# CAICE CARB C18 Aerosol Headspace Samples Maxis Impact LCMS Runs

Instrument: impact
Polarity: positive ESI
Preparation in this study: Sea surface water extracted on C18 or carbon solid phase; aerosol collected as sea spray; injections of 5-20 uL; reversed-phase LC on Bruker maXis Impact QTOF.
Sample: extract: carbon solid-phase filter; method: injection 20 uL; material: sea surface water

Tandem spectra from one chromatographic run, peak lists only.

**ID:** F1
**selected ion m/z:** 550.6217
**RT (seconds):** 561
550.627,999
548.611,164
548.526,72
547.503,50
513.891,54
490.225,62
478.736,62
465.249,53
463.107,63
387.262,54
383.226,54
373.022,50
372.177,59
372.114,78
371.103,71
358.130,60
355.068,93
350.997,48
341.301,60
341.025,55
302.223,72
301.210,110
299.358,53
299.066,79
298.077,53
296.285,48
285.023,49
284.828,48
281.050,88
266.994,55
229.922,49
226.976,60
225.053,50
223.065,122
193.159,58
104.997,60
$$$$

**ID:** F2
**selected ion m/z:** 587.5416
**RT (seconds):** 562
587.544,999
585.544,109
585.395,81
567.436,69
545.498,62
542.141,57
536.534,64
525.993,62
504.401,65
491.379,69
386.909,92
385.190,89
371.161,91
369.244,81
366.963,57
365.255,69
358.156,59
343.221,62
343.151,64
321.851,60
311.203,65
310.284,74
305.212,64
285.281,67
284.285,94
269.009,71
246.957,64
245.986,65
202.924,57
200.859,62
186.996,72
180.957,67
171.094,72
144.138,99
133.090,86
104.990,64
$$$$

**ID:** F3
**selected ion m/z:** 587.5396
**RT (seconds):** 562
584.371,487
558.029,511
557.325,511
528.906,452
515.447,440
490.837,475
479.297,487
475.304,464
449.350,452
438.965,440
415.993,475
389.781,689
375.125,487
372.165,475
371.153,523
366.856,523
343.213,487
342.179,452
327.339,452
308.899,523
302.861,523
302.214,630
294.002,630
292.259,594
282.287,630
268.993,475
266.030,523
247.908,452
244.959,511
197.981,440
186.994,999
173.084,547
129.986,511
111.045,571
105.997,475
104.986,559
$$$$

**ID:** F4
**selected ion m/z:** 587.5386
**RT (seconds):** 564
568.569,796
538.854,624
531.457,577
514.478,609
498.568,671
473.231,749
459.950,640
438.279,811
399.285,765
389.182,749
388.781,593
387.000,796
371.158,796
343.236,624
340.079,671
339.155,655
319.213,780
317.039,640
310.326,765
307.130,609
304.872,687
300.923,765
297.271,624
283.283,593
266.891,749
252.991,702
243.222,811
214.985,718
191.026,640
187.993,624
187.000,827
186.123,999
146.089,562
129.986,765
107.989,842
106.968,780
$$$$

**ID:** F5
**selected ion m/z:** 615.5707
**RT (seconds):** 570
613.570,280
612.884,357
565.925,269
547.901,285
497.241,241
455.177,247
453.178,318
420.022,296
404.962,263
402.988,291
377.753,269
374.163,241
373.890,247
372.164,384
371.167,999
359.066,269
356.069,340
354.860,335
348.903,241
329.336,241
325.188,302
307.896,275
286.997,269
286.001,247
283.077,247
283.049,285
281.058,302
255.228,241
228.978,357
227.201,296
226.873,346
221.091,275
187.001,395
150.052,241
105.013,280
84.876,258
$$$$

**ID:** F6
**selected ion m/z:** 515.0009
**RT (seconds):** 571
513.372,122
511.482,64
511.401,64
498.501,78
430.321,65
429.318,64
415.105,51
383.331,62
371.150,59
353.094,51
332.980,62
331.874,54
309.220,51
306.872,57
280.962,84
277.092,65
271.749,56
271.009,56
269.002,480
266.906,129
261.255,60
254.990,68
245.830,49
207.875,64
205.120,56
188.999,70
188.008,64
186.996,999
185.100,67
184.997,65
184.891,64
133.161,49
133.072,106
129.992,84
107.972,71
104.992,502
$$$$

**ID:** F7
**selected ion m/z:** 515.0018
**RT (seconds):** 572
513.419,76
513.383,65
500.279,55
489.155,51
483.420,58
483.345,50
471.389,58
449.021,51
446.379,69
429.324,84
397.264,56
386.976,50
348.888,61
324.847,64
269.002,443
266.888,101
264.880,58
225.917,73
207.878,83
201.113,53
197.148,55
188.020,76
187.999,114
186.998,999
184.890,617
184.103,61
173.016,48
158.098,80
154.024,48
151.968,90
149.135,72
131.011,56
107.085,70
105.011,69
104.990,232
55.895,61
$$$$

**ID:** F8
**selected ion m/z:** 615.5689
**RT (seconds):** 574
583.837,488
573.195,511
507.411,476
501.066,523
495.836,453
373.882,546
371.211,476
371.165,511
358.090,546
357.097,593
357.067,801
348.894,999
339.173,535
311.325,453
308.884,488
303.162,581
283.055,581
283.032,488
267.010,593
264.990,569
228.206,465
226.051,581
224.880,476
223.089,441
222.104,790
222.084,476
221.086,488
209.811,546
188.009,523
186.990,500
184.886,801
163.153,488
139.082,767
115.913,453
104.988,593
97.102,488
$$$$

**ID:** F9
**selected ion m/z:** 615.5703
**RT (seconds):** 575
597.436,552
595.464,631
571.255,631
491.105,723
468.260,552
372.163,578
371.249,605
371.161,999
358.096,710
352.757,671
343.139,552
329.960,592
313.314,671
308.890,736
301.282,618
285.036,605
281.045,802
270.021,618
269.215,736
266.892,539
264.294,552
241.787,539
239.240,815
229.987,631
228.985,539
226.919,644
223.158,750
221.148,631
207.032,566
201.025,605
186.994,776
178.111,592
177.116,697
173.154,618
167.052,644
133.083,644
$$$$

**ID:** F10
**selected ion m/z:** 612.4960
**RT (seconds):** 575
597.587,182
565.574,216
528.988,145
449.261,145
402.004,142
371.222,202
367.153,182
357.071,316
356.068,324
355.071,515
353.852,140
327.340,487
326.974,137
314.311,236
311.311,196
310.311,999
299.308,236
299.056,165
285.015,270
283.270,151
282.281,618
282.048,174
281.290,242
266.997,268
265.174,157
239.100,140
228.983,262
222.083,148
202.172,182
177.111,427
167.058,202
149.043,393
134.081,140
133.106,165
129.990,171
113.136,174
$$$$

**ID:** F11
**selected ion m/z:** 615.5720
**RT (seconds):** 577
615.579,999
613.556,149
612.610,102
596.465,169
567.570,102
538.309,107
536.976,105
498.812,102
477.266,100
419.004,109
404.986,109
395.218,129
394.866,102
390.879,100
371.242,111
371.164,109
367.195,165
346.814,102
312.323,142
307.310,100
304.296,111
300.333,109
291.892,116
287.024,187
285.023,105
282.056,105
250.120,136
239.157,107
199.169,100
186.996,140
184.886,102
175.099,107
148.066,125
147.066,98
133.088,107
128.957,98
$$$$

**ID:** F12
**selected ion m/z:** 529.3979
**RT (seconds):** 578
527.462,383
526.622,393
526.499,404
472.408,585
469.340,468
453.426,415
448.962,393
446.395,393
445.329,500
415.701,446
390.956,446
368.984,425
362.845,425
357.404,372
329.202,404
322.850,446
320.985,446
310.326,606
305.240,372
301.206,553
285.110,383
283.966,521
283.019,383
268.993,372
261.068,446
241.750,415
228.984,457
215.942,532
203.081,393
201.096,415
200.871,393
187.000,829
184.908,904
177.012,521
119.060,521
104.993,999
$$$$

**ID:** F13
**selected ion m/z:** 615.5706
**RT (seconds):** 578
613.575,693
577.560,613
577.374,720
490.075,653
453.148,733
448.831,626
390.883,706
371.163,613
369.294,560
360.085,573
358.344,600
357.080,932
356.059,999
355.140,586
344.987,560
342.366,573
318.819,800
310.883,546
285.043,786
283.301,586
283.255,653
281.055,560
271.261,600
270.996,640
270.008,613
269.007,586
255.994,546
239.093,653
227.206,720
221.145,546
217.106,706
180.137,613
162.991,626
149.069,546
133.088,600
104.998,653
$$$$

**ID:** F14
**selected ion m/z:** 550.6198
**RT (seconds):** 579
548.620,384
547.510,414
547.339,434
528.765,414
525.323,414
505.420,414
469.065,404
437.246,434
414.312,404
386.933,444
385.177,424
366.856,464
356.078,404
353.273,444
352.705,454
348.906,414
302.208,484
301.210,454
299.346,636
298.349,838
296.327,414
296.288,414
271.002,424
268.258,414
266.913,394
255.235,475
255.063,394
253.988,434
210.126,495
186.997,767
185.893,535
184.889,999
175.152,505
149.009,515
144.081,555
127.844,384
$$$$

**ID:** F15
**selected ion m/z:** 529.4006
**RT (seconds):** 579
527.558,634
527.485,653
527.342,960
431.110,634
413.102,653
412.872,711
406.376,595
385.147,576
384.796,941
371.004,557
366.811,576
363.262,711
336.246,788
333.139,826
329.830,634
327.307,615
326.815,884
311.020,615
301.213,538
287.051,788
283.116,692
279.012,595
257.914,769
242.859,692
239.154,634
230.108,576
211.087,807
202.104,980
198.984,769
184.898,960
177.118,999
172.985,769
165.128,884
163.075,807
145.081,615
130.004,903
$$$$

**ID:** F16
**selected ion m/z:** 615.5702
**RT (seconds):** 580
613.557,637
451.021,625
431.180,587
417.016,587
416.042,562
390.904,587
372.166,562
371.855,600
371.175,662
370.105,700
357.061,650
351.176,562
348.918,549
338.997,612
332.316,549
328.993,612
327.840,537
311.304,650
302.875,549
301.068,637
270.989,525
268.993,737
266.887,562
255.263,600
255.193,600
228.984,700
228.053,675
226.967,575
224.094,537
195.062,662
187.006,712
184.892,999
183.184,737
138.950,625
125.102,912
104.992,537
$$$$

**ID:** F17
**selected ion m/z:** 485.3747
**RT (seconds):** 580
485.380,999
483.447,33
475.066,27
465.317,28
465.043,30
442.196,29
439.386,36
438.278,28
403.290,32
402.262,29
401.309,33
397.447,35
382.300,30
367.211,36
365.852,33
351.146,37
347.834,34
346.790,32
323.152,56
318.989,30
285.846,33
243.011,32
227.204,36
217.092,30
197.972,36
186.997,30
184.976,27
184.888,27
173.131,29
160.079,30
159.095,30
151.974,38
129.988,36
128.959,51
123.112,30
104.992,31
$$$$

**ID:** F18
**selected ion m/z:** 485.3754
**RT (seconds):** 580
485.383,999
483.468,67
483.079,48
482.262,49
462.170,48
447.741,54
439.198,71
427.328,61
405.131,53
403.144,46
401.281,57
363.160,59
355.137,49
346.872,48
346.792,50
345.971,54
318.152,67
300.099,49
299.074,86
298.111,50
296.966,54
269.871,69
268.999,50
263.984,57
225.908,48
213.018,52
212.087,65
212.001,54
207.880,63
184.890,48
150.084,49
129.993,71
109.101,63
104.990,61
93.872,54
76.990,46
$$$$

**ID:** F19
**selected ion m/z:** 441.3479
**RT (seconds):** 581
439.419,517
438.324,375
429.184,892
425.402,749
390.013,624
384.804,731
383.226,714
367.256,446
360.988,749
360.074,500
359.154,535
357.265,660
357.130,892
346.211,428
337.155,642
328.095,607
322.176,767
279.009,999
271.117,714
246.027,660
243.296,517
242.853,714
229.180,678
217.080,999
188.921,892
186.901,571
185.910,678
184.894,589
181.083,571
160.916,945
159.155,767
133.074,749
130.000,535
$$$$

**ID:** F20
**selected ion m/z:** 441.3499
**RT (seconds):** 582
439.415,571
439.328,411
436.673,553
413.349,732
385.186,749
383.833,660
379.378,518
377.981,928
375.256,928
370.322,660
362.895,553
362.107,500
362.035,518
358.156,785
357.175,642
340.812,714
304.799,553
301.210,535
299.173,999
279.930,678
279.192,375
276.758,767
242.295,767
227.210,553
220.153,553
218.189,839
213.004,571
191.188,642
187.002,642
186.887,981
184.888,803
132.870,964
129.988,535
129.088,625
107.108,767
$$$$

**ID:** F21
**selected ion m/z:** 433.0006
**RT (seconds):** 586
431.270,103
430.335,131
411.015,105
401.257,103
392.148,96
385.303,75
373.021,117
355.268,87
350.192,98
333.208,96
322.133,70
313.888,75
310.869,70
279.078,108
269.001,309
268.944,80
266.884,68
265.848,65
255.241,103
247.907,91
224.896,101
197.123,98
187.995,143
186.996,945
186.890,75
185.910,80
184.893,138
170.000,98
129.985,101
128.954,131
119.062,105
104.992,999
103.871,103
94.048,119
86.907,105
50.924,89
$$$$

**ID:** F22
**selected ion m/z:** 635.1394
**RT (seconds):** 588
633.390,140
633.146,999
631.443,112
593.601,236
587.316,112
573.405,109
554.980,114
547.083,241
544.355,114
474.126,125
467.210,132
361.997,122
357.076,127
346.785,125
345.012,114
335.011,125
327.339,112
327.213,125
311.294,114
310.313,572
309.326,122
308.315,117
301.862,145
288.018,130
285.328,104
283.752,135
273.226,104
239.025,130
228.988,241
226.882,239
225.053,122
224.085,112
210.013,109
184.890,186
129.984,125
111.037,112
$$$$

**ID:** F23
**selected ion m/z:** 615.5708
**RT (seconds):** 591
615.578,999
613.477,77
613.394,75
558.075,103
541.931,75
523.268,80
514.151,73
488.350,78
483.279,96
446.705,71
435.090,73
429.418,94
402.971,93
385.172,75
377.218,157
367.194,87
353.231,80
349.024,75
346.787,75
339.169,78
336.763,71
328.329,73
311.212,73
309.258,80
309.199,77
287.148,98
283.276,77
275.043,77
268.994,85
227.204,182
210.116,77
184.892,80
177.117,207
147.121,91
102.064,87
63.912,84
$$$$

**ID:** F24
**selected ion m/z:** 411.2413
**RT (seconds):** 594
409.251,107
408.226,101
372.165,81
369.133,193
356.262,52
335.779,70
331.238,125
331.189,78
330.994,65
330.250,205
329.332,127
329.244,999
329.076,73
300.085,75
293.103,60
292.150,127
272.980,125
266.173,99
256.121,73
247.091,109
233.134,99
231.943,109
211.824,127
196.091,91
186.887,135
185.888,99
184.901,151
182.894,94
182.190,60
181.860,65
147.049,135
130.063,83
128.954,55
104.991,232
$$$$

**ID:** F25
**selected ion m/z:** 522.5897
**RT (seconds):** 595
522.597,999
520.264,116
519.391,23
519.356,18
519.268,154
505.317,16
477.301,27
476.315,19
459.208,17
454.888,21
447.350,18
420.231,30
419.305,18
377.961,18
377.196,16
372.753,17
363.247,17
363.171,67
357.146,25
311.290,18
308.116,25
307.108,45
298.354,40
297.007,17
296.329,22
293.890,19
291.284,20
283.283,22
270.319,42
265.981,20
251.052,22
248.290,17
184.894,24
168.869,17
148.124,17
133.095,29
$$$$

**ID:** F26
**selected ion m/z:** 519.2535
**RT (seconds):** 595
517.370,210
515.298,147
506.247,153
504.182,185
476.198,138
475.282,235
460.090,141
436.997,138
419.245,260
403.427,144
386.702,147
381.192,138
379.416,169
377.185,141
375.156,150
364.173,570
363.172,999
350.729,138
311.296,235
308.881,135
308.116,238
299.352,138
295.778,138
291.892,132
284.067,160
280.179,138
270.323,204
252.981,147
251.049,144
244.812,135
239.921,138
226.991,163
187.003,163
184.887,348
105.997,144
104.992,138
$$$$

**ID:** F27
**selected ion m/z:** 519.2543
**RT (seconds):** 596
517.369,173
517.155,101
514.679,77
511.442,75
511.311,96
504.272,86
503.214,75
482.423,75
475.300,80
473.421,79
471.394,86
419.237,251
405.651,77
402.757,74
364.176,270
363.171,999
362.092,79
359.267,74
357.139,164
353.049,75
308.120,115
307.109,373
291.889,79
270.318,195
269.145,77
268.294,80
267.879,75
259.115,87
251.049,419
224.973,89
207.139,77
186.990,154
181.779,87
144.935,104
107.964,106
104.991,84
$$$$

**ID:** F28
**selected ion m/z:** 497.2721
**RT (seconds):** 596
495.571,251
495.336,279
484.798,313
482.406,251
453.333,313
444.230,381
442.225,367
441.219,999
435.336,279
429.332,313
399.288,306
386.158,320
385.156,292
369.027,279
366.194,326
358.160,320
349.880,353
337.109,299
332.947,320
329.253,258
311.318,299
290.938,401
268.986,258
240.198,265
235.054,299
228.983,578
227.261,347
212.168,279
207.998,279
207.895,367
187.001,653
184.888,394
177.111,279
124.946,313
107.011,251
104.990,340
$$$$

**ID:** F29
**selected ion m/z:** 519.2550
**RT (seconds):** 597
517.377,201
512.594,87
504.228,120
476.317,135
476.281,72
475.295,90
457.727,72
442.899,83
420.240,204
419.242,469
397.304,81
389.174,86
373.310,77
364.174,299
363.232,80
363.174,999
334.204,75
315.928,71
308.117,152
307.112,547
305.157,69
298.350,161
296.357,81
270.317,75
252.055,87
251.142,71
251.048,323
250.863,92
236.108,72
189.011,69
162.953,74
134.936,71
104.994,77
99.042,71
$$$$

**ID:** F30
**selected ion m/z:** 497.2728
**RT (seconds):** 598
495.600,242
495.575,134
495.293,232
484.234,141
457.323,333
444.277,141
443.225,156
442.222,575
441.224,999
441.014,145
433.289,195
427.217,141
414.292,152
413.323,318
385.176,322
373.456,206
365.166,405
363.357,156
357.874,163
336.184,188
331.288,145
310.113,152
309.129,141
307.116,152
283.263,148
276.864,181
271.078,134
269.023,177
253.146,130
246.273,188
229.156,163
186.996,261
184.890,174
170.154,232
141.993,159
104.995,181
$$$$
